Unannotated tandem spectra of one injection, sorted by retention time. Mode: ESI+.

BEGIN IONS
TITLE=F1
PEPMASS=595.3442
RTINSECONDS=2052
463.3174 6
595.3434 100
END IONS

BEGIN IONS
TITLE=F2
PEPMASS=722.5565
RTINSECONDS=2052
162.0783 2
180.0836 3
291.2326 3
668.5388 4
704.5054 7
704.5339 13
705.4648 3
722.5516 100
END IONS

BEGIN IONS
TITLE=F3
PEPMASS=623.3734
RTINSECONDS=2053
151.0299 2
623.3788 100
END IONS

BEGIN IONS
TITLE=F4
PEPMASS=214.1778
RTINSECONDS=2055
57.0749 14
70.0660 4
71.0505 8
98.0646 5
113.0641 15
170.0654 9
178.0848 19
196.0965 47
197.0919 100
198.1086 40
212.0941 42
END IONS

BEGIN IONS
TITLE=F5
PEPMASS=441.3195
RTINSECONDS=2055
57.0728 4
85.1038 2
95.0870 1
111.0399 4
119.0862 1
441.3201 100
END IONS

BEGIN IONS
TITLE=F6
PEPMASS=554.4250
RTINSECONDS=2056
207.0313 38
223.0687 11
265.0234 8
267.0018 24
267.0191 8
281.0492 16
355.0601 38
371.0821 14
371.0935 5
402.7707 10
509.4122 5
554.4333 100
END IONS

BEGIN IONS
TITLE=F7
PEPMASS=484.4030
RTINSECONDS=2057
80.9429 11
228.2198 14
228.2306 76
255.2296 70
256.2655 100
283.2699 32
END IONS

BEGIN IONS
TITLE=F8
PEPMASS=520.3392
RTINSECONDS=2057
73.0486 16
119.0893 5
147.0664 22
163.1104 100
175.1052 37
213.0873 31
269.1551 92
269.2438 30
282.0426 23
282.0533 15
297.1423 79
297.1633 48
327.9628 33
353.2027 44
353.2193 45
END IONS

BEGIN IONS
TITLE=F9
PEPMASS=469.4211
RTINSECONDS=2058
69.0742 15
81.0717 14
105.0667 3
469.4145 100
END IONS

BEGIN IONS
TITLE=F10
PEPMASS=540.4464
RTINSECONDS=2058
85.1011 4
89.0619 30
97.1030 8
133.0872 26
177.1111 9
221.1372 14
241.2476 7
256.2656 17
283.0481 14
283.2559 8
284.2927 20
285.2781 10
311.2913 10
327.1876 21
327.2051 22
329.3033 19
523.4208 100
540.4490 59
END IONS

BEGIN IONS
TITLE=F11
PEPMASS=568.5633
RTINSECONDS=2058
80.9473 3
237.1120 14
311.2913 26
568.5573 100
END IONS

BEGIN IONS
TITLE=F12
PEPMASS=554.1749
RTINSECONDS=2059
73.0471 8
191.0018 3
207.0329 40
223.0620 36
225.0426 2
248.9869 5
250.9699 8
265.0195 4
267.0007 47
268.9796 6
281.0528 47
297.0747 4
324.9905 4
341.0179 3
355.0714 100
371.1022 62
536.4964 3
END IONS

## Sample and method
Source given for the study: vinegar
Instrument: Agilent 5977B,  TripleTOF5600
Material: commercial vinegar
Dataset: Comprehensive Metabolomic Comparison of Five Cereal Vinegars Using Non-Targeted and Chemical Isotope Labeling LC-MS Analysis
